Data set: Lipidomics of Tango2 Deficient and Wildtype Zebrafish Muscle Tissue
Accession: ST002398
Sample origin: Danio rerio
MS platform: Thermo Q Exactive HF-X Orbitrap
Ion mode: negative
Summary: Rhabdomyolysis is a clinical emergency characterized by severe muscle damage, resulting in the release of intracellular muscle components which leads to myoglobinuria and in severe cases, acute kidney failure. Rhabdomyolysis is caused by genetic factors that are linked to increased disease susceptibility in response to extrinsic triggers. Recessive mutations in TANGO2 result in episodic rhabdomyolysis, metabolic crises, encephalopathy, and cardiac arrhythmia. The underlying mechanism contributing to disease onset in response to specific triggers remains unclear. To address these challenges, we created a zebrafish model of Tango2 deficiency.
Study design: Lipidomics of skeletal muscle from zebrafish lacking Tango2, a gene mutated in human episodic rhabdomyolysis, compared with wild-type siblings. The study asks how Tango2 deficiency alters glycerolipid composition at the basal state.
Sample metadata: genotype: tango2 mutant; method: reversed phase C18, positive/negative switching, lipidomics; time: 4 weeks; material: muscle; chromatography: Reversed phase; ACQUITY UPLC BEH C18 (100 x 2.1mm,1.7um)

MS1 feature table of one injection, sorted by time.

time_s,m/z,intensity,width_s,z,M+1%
13,218.9041,3.6e5,8,-,-
15,923.1640,3.2e5,13,-,-
15,415.0163,2.5e5,20,-,-
23,218.8988,6.0e5,10,-,-
26,863.5971,4.3e5,13,-,-
28,256.9551,2.8e5,21,-,-
30,266.1514,2.1e5,41,-,-
33,387.0241,2.8e5,46,-,-
33,558.0387,2.2e5,18,-,-
33,365.0024,2.2e5,9,-,-
34,863.6229,4.8e5,31,-,-
34,861.6048,3.0e5,30,-,-
35,218.8991,4.1e5,9,-,-
37,245.0794,2.2e5,51,-,-
38,864.5445,3.6e5,29,-,-
39,203.8316,2.2e5,43,-,-
41,249.9780,2.8e5,26,-,-
42,793.0668,2.5e5,12,-,-
44,612.0392,2.5e5,30,-,-
45,863.5406,1.1e6,10,-,-
45,862.6265,8.9e5,12,-,-
47,225.8971,2.6e5,55,-,-
47,861.6246,2.5e5,31,-,-
48,878.0793,2.8e5,23,-,-
48,839.0910,2.4e5,25,-,-
49,471.0244,3.0e5,31,-,-
49,813.0719,3.0e5,14,-,-
53,451.0183,3.5e5,26,-,-
55,680.0287,2.5e5,40,-,-
56,256.9551,2.7e5,20,-,-
59,339.1998,3.1e5,11,-,-
59,1566.9684,2.8e5,15,-,-
59,415.0165,2.5e5,26,-,-
60,481.0086,3.1e5,57,-,-
66,207.8367,2.8e6,5,-,-
66,205.8397,2.3e6,5,-,-
67,209.8339,7.7e5,4,-,-
68,242.0801,1.4e6,8,-,-
68,429.1270,1.0e6,7,-,-
68,455.1027,9.5e5,5,-,-
68,383.1203,5.7e5,7,-,-
69,234.0636,2.7e6,7,-,-
69,821.3663,2.5e6,5,1,37
69,667.2766,2.4e6,7,-,-
69,414.0714,2.1e6,5,-,-
69,218.8911,2.0e6,12,-,-
69,656.3164,1.7e6,7,-,-
69,327.0300,1.3e6,5,-,-
69,873.4201,1.1e6,7,-,-
69,514.2867,8.7e5,7,-,-
69,292.0692,6.5e5,11,-,-
69,472.1799,3.8e5,11,-,-
71,335.0616,1.6e6,7,-,-
71,553.2846,1.3e6,7,-,-
71,1063.6111,1.3e6,9,1,56
71,236.0792,1.3e6,8,-,-
71,527.2704,8.8e5,11,-,-
71,535.2024,4.6e5,5,-,-
72,700.3268,2.0e6,7,-,-
72,583.3491,1.6e6,15,1,30
72,683.2505,1.5e6,7,-,-
72,403.1981,1.4e6,13,-,-
72,333.1563,1.3e6,13,-,-
72,531.0855,1.2e6,7,-,-
72,837.3397,1.2e6,5,1,62
72,523.2772,7.9e5,15,-,-
72,539.2714,7.5e5,11,-,-
72,287.1140,7.0e5,12,-,-
72,463.2560,6.6e5,11,-,-
72,387.1667,5.7e5,14,-,-
72,343.1402,5.7e5,14,-,-
72,681.2990,5.6e5,11,-,-
72,470.2629,5.1e5,16,-,-
72,313.1297,4.6e5,12,-,-
72,547.2027,4.5e5,7,-,-
72,417.1777,4.3e5,14,-,-
72,597.2740,4.0e5,7,-,-
72,667.3561,3.5e5,11,-,-
73,631.3489,2.5e6,9,1,32
73,391.1986,1.9e6,12,-,-
73,431.2298,1.9e6,15,1,29
73,373.1878,1.5e6,14,1,26
73,357.1929,1.3e6,15,-,-
73,465.2349,1.2e6,12,-,-
73,299.1505,1.2e6,14,-,-
73,317.1609,1.2e6,14,-,-
73,579.3039,1.1e6,14,-,-
73,407.1931,1.1e6,16,-,-
73,563.3089,1.1e6,14,-,-
73,419.1935,1.1e6,16,-,-
73,389.1829,1.1e6,13,-,-
73,521.2619,1.0e6,15,-,-
73,461.2404,1.0e6,16,-,-
73,329.1610,9.9e5,15,-,-
73,345.1562,9.8e5,15,-,-
73,315.1453,9.8e5,13,-,-
73,498.2915,9.3e5,7,-,-
73,459.2245,9.1e5,11,-,-
73,273.1349,8.6e5,14,-,-
73,241.1082,8.5e5,14,-,-
73,487.2560,8.4e5,15,-,-
73,561.2931,8.0e5,15,-,-
73,445.2088,8.0e5,14,-,-
73,385.1874,7.8e5,11,-,-
73,503.2510,7.8e5,15,-,-
73,507.2818,7.7e5,15,-,-
73,417.2138,7.6e5,15,-,-
73,433.2084,7.5e5,11,-,-
73,567.3039,7.3e5,12,-,-
73,401.1824,7.2e5,14,-,-
73,371.2080,6.9e5,16,-,-
73,565.3245,6.8e5,14,-,-
73,347.1715,6.8e5,15,-,-
73,491.2512,6.4e5,12,-,-
73,595.2987,6.4e5,15,-,-
73,545.2980,6.4e5,14,-,-
73,581.3198,6.4e5,7,-,-
73,399.2030,6.0e5,14,-,-
73,569.2579,5.8e5,5,-,-
73,427.1978,5.7e5,12,-,-
73,693.3728,5.7e5,14,-,-
73,331.1404,5.6e5,11,-,-
73,297.1345,5.5e5,11,-,-
73,695.3871,5.5e5,11,-,-
73,507.2453,5.4e5,12,-,-
73,415.1983,5.4e5,14,-,-
73,327.1450,5.3e5,13,-,-
73,653.3415,5.3e5,11,-,-
73,547.2774,5.2e5,14,-,-
73,563.2343,5.0e5,11,-,-
73,587.3092,5.0e5,15,-,-
73,607.2612,4.9e5,11,-,-
73,625.3463,4.8e5,11,-,-
73,735.3447,4.5e5,8,-,-
73,285.1346,4.4e5,12,-,-
73,301.1294,4.4e5,15,-,-
73,609.3138,4.3e5,13,-,-
73,547.2391,4.3e5,9,-,-
73,453.2348,4.0e5,11,-,-
73,491.2141,3.8e5,12,-,-
73,517.2296,3.8e5,13,-,-
73,705.3355,3.5e5,7,-,-
73,623.2917,3.4e5,8,-,-
73,361.1510,3.0e5,7,-,-
73,453.2504,2.9e5,12,-,-
75,203.0561,1.5e6,22,-,-
75,505.2670,1.5e6,14,-,-
75,447.2249,1.4e6,15,1,30
75,246.1502,1.4e6,4,-,-
75,415.2347,1.3e6,15,-,-
75,489.2721,1.2e6,14,-,-
75,449.2406,1.2e6,12,-,-
75,445.2453,1.1e6,14,-,-
75,659.2899,1.0e6,11,-,-
75,429.2139,9.4e5,14,-,-
75,547.3145,9.4e5,12,-,-
75,473.2767,9.1e5,14,-,-
75,519.2822,9.0e5,14,-,-
75,463.2199,8.4e5,15,-,-
75,443.2295,8.1e5,11,-,-
75,603.3406,7.4e5,12,-,-
75,397.2246,7.3e5,18,-,-
75,455.2659,7.3e5,12,-,-
75,375.2031,6.8e5,15,-,-
75,389.2188,6.8e5,12,-,-
75,371.1718,6.7e5,16,-,-
75,503.2874,6.6e5,14,-,-
75,549.2933,6.6e5,12,-,-
75,668.4009,6.6e5,11,-,-
75,475.2561,6.5e5,15,-,-
75,637.3457,6.3e5,14,-,-
75,593.2833,6.3e5,7,-,-
75,331.1765,6.3e5,14,-,-
75,623.3300,6.2e5,12,-,-
75,481.2300,6.1e5,18,-,-
75,459.2610,6.1e5,12,-,-
75,663.2875,6.0e5,8,-,-
75,679.3567,5.8e5,10,-,-
75,591.3036,5.8e5,12,-,-
75,605.2822,5.6e5,9,-,-
75,489.2350,5.6e5,14,-,-
75,575.3094,5.6e5,12,-,-
75,487.2190,5.4e5,8,-,-
75,505.2300,5.3e5,13,-,-
75,681.3715,5.2e5,8,-,-
75,593.3196,5.2e5,14,-,-
75,709.3657,5.1e5,11,-,-
75,647.3299,5.1e5,12,-,-
75,597.3146,5.1e5,12,-,-
75,559.2778,5.0e5,11,-,-
75,461.2042,4.9e5,11,-,-
75,435.2241,4.9e5,12,-,-
75,575.3451,4.8e5,15,-,-
75,645.3143,4.7e5,8,-,-
75,573.2922,4.6e5,11,-,-
75,561.3300,4.5e5,15,-,-
75,575.2724,4.5e5,11,-,-
75,667.3198,4.5e5,8,-,-
75,271.1191,4.5e5,12,-,-
75,551.2339,4.4e5,8,-,-
75,665.3032,4.4e5,5,-,-
75,565.2873,4.3e5,14,-,-
75,649.3467,4.3e5,11,-,-
75,719.3885,4.1e5,10,-,-
75,379.1981,4.1e5,7,-,-
75,257.1032,4.1e5,14,-,-
75,691.3572,4.1e5,10,-,-
75,457.2086,4.1e5,9,-,-
75,621.2762,3.8e5,7,-,-
75,589.2868,3.6e5,11,-,-
75,543.3195,3.6e5,15,-,-
75,425.2190,3.4e5,11,-,-
75,675.3596,3.3e5,15,-,-
75,557.2984,3.2e5,15,-,-
75,637.3088,3.1e5,8,-,-
76,356.1549,3.1e6,7,1,32
76,447.1355,1.4e6,7,-,-
76,417.2503,8.9e5,10,-,-
76,471.2609,8.5e5,15,-,-
76,477.2351,7.9e5,16,-,-
76,359.1720,7.6e5,12,-,-
76,491.2872,7.6e5,15,-,-
76,551.3085,7.5e5,11,-,-
76,607.3355,7.2e5,12,-,-
76,621.3509,6.6e5,12,-,-
76,341.1972,6.4e5,14,-,-
76,433.2449,6.1e5,12,-,-
76,473.2401,6.0e5,16,-,-
76,401.2189,6.0e5,14,-,-
76,228.1606,5.8e5,10,-,-
76,605.3198,5.6e5,12,-,-
76,501.2717,5.6e5,12,-,-
76,435.1879,5.6e5,16,-,-
76,677.3770,5.6e5,10,-,-
76,369.1924,5.5e5,14,-,-
76,661.3469,5.5e5,15,-,-
76,647.3672,5.5e5,10,-,-
76,493.2302,5.5e5,19,-,-
76,479.2502,5.4e5,13,-,-
76,485.2773,5.4e5,12,-,-
76,665.3776,5.2e5,15,-,-
76,484.2787,5.2e5,12,-,-
76,475.2924,5.0e5,11,-,-
76,587.3452,4.8e5,15,-,-
76,635.3657,4.7e5,7,-,-
76,663.3246,4.6e5,12,-,-
76,619.2991,4.4e5,10,-,-
76,535.2406,4.4e5,8,-,-
76,285.1710,4.4e5,17,-,-
76,649.3824,4.3e5,14,-,-
76,373.2239,4.3e5,15,-,-
76,431.1931,4.3e5,14,-,-
76,485.2400,4.1e5,15,-,-
76,469.2455,4.0e5,12,-,-
76,705.4101,4.0e5,10,-,-
76,239.0928,4.0e5,11,-,-
76,571.3148,3.9e5,12,-,-
76,411.2398,3.9e5,17,-,-
76,633.3865,3.9e5,12,-,-
76,373.1512,3.6e5,8,-,-
76,443.2661,3.4e5,19,-,-
76,619.3714,3.3e5,12,-,-
76,661.3101,3.1e5,11,-,-
76,403.2342,3.1e5,11,-,-
77,225.1497,8.8e5,17,-,-
77,257.1398,7.9e5,14,-,-
77,601.3256,7.5e5,15,-,-
77,259.1190,7.3e5,15,-,-
77,355.1766,7.2e5,14,-,-
77,863.5042,7.1e5,18,-,-
77,577.2886,6.3e5,12,-,-
77,605.3566,6.2e5,12,-,-
77,619.3354,5.8e5,12,-,-
77,437.2399,5.4e5,11,-,-
77,405.2135,5.3e5,14,-,-
77,487.2921,5.1e5,14,-,-
77,243.1238,5.1e5,14,-,-
77,385.2240,5.0e5,11,-,-
77,227.1289,5.0e5,12,-,-
77,577.3245,4.9e5,14,-,-
77,607.2987,4.2e5,12,-,-
77,341.1609,4.1e5,14,-,-
77,431.2655,4.1e5,17,-,-
77,571.3505,3.7e5,12,-,-
77,721.4030,3.4e5,12,-,-
77,311.1504,3.3e5,11,-,-
77,631.3737,3.2e5,7,-,-
77,325.1663,3.0e5,15,-,-
77,353.1611,2.9e5,8,-,-
79,277.1486,1.1e6,15,-,-
79,343.1767,8.2e5,14,-,-
79,537.2563,7.9e5,11,-,-
79,421.2090,7.4e5,16,-,-
79,429.2501,6.9e5,11,-,-
79,315.1817,6.9e5,14,-,-
79,383.2444,5.9e5,14,-,-
79,431.1408,5.8e5,14,-,-
79,551.2720,5.7e5,13,-,-
79,301.1660,5.6e5,11,-,-
79,277.0738,5.5e5,12,-,-
79,549.3294,5.4e5,14,-,-
79,633.3528,5.4e5,14,-,-
79,475.2196,5.1e5,19,-,-
79,401.2553,4.9e5,14,-,-
79,589.3244,4.6e5,17,-,-
79,765.3931,4.5e5,8,-,-
79,609.3515,4.4e5,11,-,-
79,589.3611,4.4e5,12,-,-
79,437.2033,4.3e5,13,-,-
79,297.1708,4.3e5,15,-,-
79,559.3140,4.2e5,10,-,-
79,271.1554,4.1e5,12,-,-
79,489.3081,3.7e5,10,-,-
79,397.1874,3.7e5,12,-,-
79,723.4201,3.5e5,5,-,-
79,391.2346,3.5e5,11,-,-
79,255.1241,3.4e5,15,-,-
79,560.0427,2.8e5,38,-,-
80,387.2037,1.0e6,15,-,-
80,413.2192,7.5e5,15,-,-
80,241.1447,7.4e5,11,-,-
80,218.8972,6.5e5,14,-,-
80,591.3402,6.4e5,11,-,-
80,447.2610,6.2e5,12,-,-
80,399.2395,5.8e5,19,-,-
80,229.1446,5.7e5,12,-,-
80,509.2608,5.1e5,15,-,-
80,413.2549,5.0e5,12,-,-
80,515.3236,4.8e5,14,-,-
80,635.3304,4.8e5,14,-,-
80,457.2452,4.6e5,12,-,-
80,471.2971,4.6e5,17,-,-
80,269.1396,4.2e5,14,-,-
80,495.2815,4.2e5,10,-,-
80,621.3153,4.1e5,18,-,-
80,215.1289,3.7e5,8,-,-
80,545.3357,3.5e5,15,-,-
80,327.1816,3.4e5,14,-,-
80,371.2442,3.4e5,14,-,-
80,281.1762,3.3e5,11,-,-
80,311.1868,3.1e5,17,-,-
80,425.2560,3.0e5,15,-,-
80,383.2083,3.0e5,10,-,-
80,451.2186,2.9e5,10,-,-
80,300.1906,2.7e5,7,-,-
81,357.2289,7.0e5,18,-,-
81,343.2128,6.8e5,18,-,-
81,313.1660,6.7e5,12,-,-
81,283.1555,5.0e5,12,-,-
81,427.2341,4.7e5,14,-,-
81,506.2698,4.4e5,10,-,-
81,441.2514,4.2e5,18,-,-
81,559.2201,4.0e5,12,-,-
81,215.0924,4.0e5,18,-,-
81,617.3570,3.9e5,10,-,-
81,497.3133,3.8e5,7,-,-
81,287.1868,3.0e5,8,-,-
81,569.3355,2.8e5,14,-,-
81,547.3493,2.8e5,14,-,-
81,631.4078,2.8e5,27,-,-
83,269.1766,1.3e6,14,-,-
83,213.1496,1.1e6,15,-,-
83,355.2130,6.8e5,11,-,-
83,535.3124,5.5e5,11,-,-
83,270.2077,5.4e5,14,-,-
83,457.2816,5.1e5,18,-,-
83,513.3088,4.8e5,14,-,-
83,255.1603,4.7e5,10,-,-
83,381.2297,4.5e5,10,-,-
83,483.1845,4.3e5,6,-,-
83,425.2917,4.2e5,38,-,-
83,339.2177,4.2e5,19,-,-
83,633.2571,4.1e5,8,-,-
83,427.2707,3.8e5,11,-,-
83,309.2074,3.8e5,20,-,-
83,501.3085,3.7e5,18,-,-
83,499.3292,3.6e5,13,-,-
83,415.2709,3.5e5,14,-,-
83,353.2337,3.2e5,24,-,-
84,299.1871,1.1e6,15,-,-
84,863.5558,6.0e5,14,-,-
84,441.2866,5.1e5,24,-,-
84,485.3122,3.5e5,12,-,-
84,447.1665,3.4e5,8,-,-
84,337.2387,2.4e5,11,-,-
86,253.1450,9.2e5,11,-,-
86,253.1811,5.4e5,15,-,-
86,453.2870,2.9e5,17,-,-
86,403.2707,2.2e5,8,-,-
87,367.2496,5.4e5,24,-,-
87,399.2757,5.2e5,40,-,-
87,397.2600,4.3e5,23,-,-
87,459.2972,3.0e5,14,-,-
87,323.2231,2.7e5,23,-,-
87,315.2180,2.6e5,11,-,-
89,209.1548,2.1e6,10,1,16
89,243.1605,1.7e6,13,-,-
89,341.2341,1.2e6,18,1,22
89,262.0753,9.3e5,9,-,-
89,327.2185,8.3e5,20,-,-
